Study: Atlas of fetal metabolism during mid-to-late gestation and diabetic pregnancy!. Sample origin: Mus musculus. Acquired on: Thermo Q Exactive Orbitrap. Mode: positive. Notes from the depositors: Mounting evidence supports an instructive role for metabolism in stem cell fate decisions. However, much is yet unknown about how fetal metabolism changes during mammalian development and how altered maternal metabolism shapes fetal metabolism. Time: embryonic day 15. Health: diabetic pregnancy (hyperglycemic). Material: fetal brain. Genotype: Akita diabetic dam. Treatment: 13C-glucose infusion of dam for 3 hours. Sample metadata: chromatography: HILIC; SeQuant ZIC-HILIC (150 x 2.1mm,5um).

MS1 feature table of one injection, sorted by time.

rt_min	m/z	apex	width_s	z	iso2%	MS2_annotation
12.57	322.075	1.2e7	20	1	3	C11H16NO10+
12.57	344.057	1.9e6	23	1	2	C11H15NNaO10+
12.57	665.125	9.5e5	20	1	8
12.57	304.064	4.4e5	20	1	-
12.57	660.169	3.7e5	20	1	7
12.57	360.030	3.1e5	23	1	7
12.57	425.137	3.0e5	17	1	-
12.62	251.159	1.9e6	26	1	6	C10H23N2O5+
12.62	104.070	8.6e5	294	-	-	C4H10NO2+
12.62	555.143	3.6e5	23	1	5
12.62	257.179	2.6e5	26	1	-
12.67	246.180	2.1e6	26	1	1	C11H24N3O3+
12.94	175.115	4.9e5	30	-	-
13.00	175.118	3.0e7	33	1	-	Arginine, C6H14N4O2 [M+H]+
13.00	386.204	3.3e5	26	1	3
13.05	197.100	4.5e5	27	1	-	Arginine, C6H14N4O2 [M+Na]+
13.05	176.116	4.5e5	33	1	-
13.62	189.134	4.9e6	27	1	-	Homoarginine, C7H16N4O2 [M+H]+
13.91	257.931	2.8e5	28	-	-
18.23	234.076	5.7e5	484	-	-	C7H17NNaO4S+
18.34	234.916	6.1e5	38	1	1
18.34	296.916	3.6e5	38	1	2
18.34	274.908	3.4e5	34	-	-
18.34	318.898	2.9e5	38	1	-
18.40	128.953	2.9e6	24	1	1
18.40	168.945	1.5e6	31	1	1
18.57	184.919	4.4e5	17	-	-
18.63	144.927	1.8e6	24	1	8
18.69	200.893	3.9e5	31	-	-
18.75	176.874	1.9e6	10	-	-
18.75	94.930	1.4e6	10	-	-
18.75	78.956	5.1e5	41	-	-
18.91	160.900	3.5e6	30	1	15
18.91	250.049	1.7e6	72	-	-	C7H17KNO4S+
18.91	216.866	6.0e5	27	-	-
18.91	298.812	3.2e5	24	-	-
18.91	260.856	3.1e5	27	-	-
18.97	176.874	7.2e6	24	1	22
18.97	138.919	8.4e5	27	1	15
18.97	276.830	6.7e5	20	1	26
18.97	96.928	5.2e5	27	-	-
18.97	232.840	3.9e5	20	-	-
18.97	338.830	3.5e5	24	1	29
18.97	376.785	2.8e5	24	1	33
18.97	314.785	2.5e5	20	-	-
19.55	118.086	5.8e5	248	-	-	C5H12NO2+
20.07	144.927	2.6e5	35	-	-
22.79	234.076	6.9e5	169	1	-
22.89	276.194	4.9e5	20	1	-	C17H26NO2+
22.89	279.157	3.1e5	20	1	-
22.95	228.195	7.9e5	26	1	-	C13H26NO2+
22.95	313.141	7.4e5	20	1	2
23.17	202.179	5.7e5	40	1	-
23.17	274.272	3.4e5	20	1	-
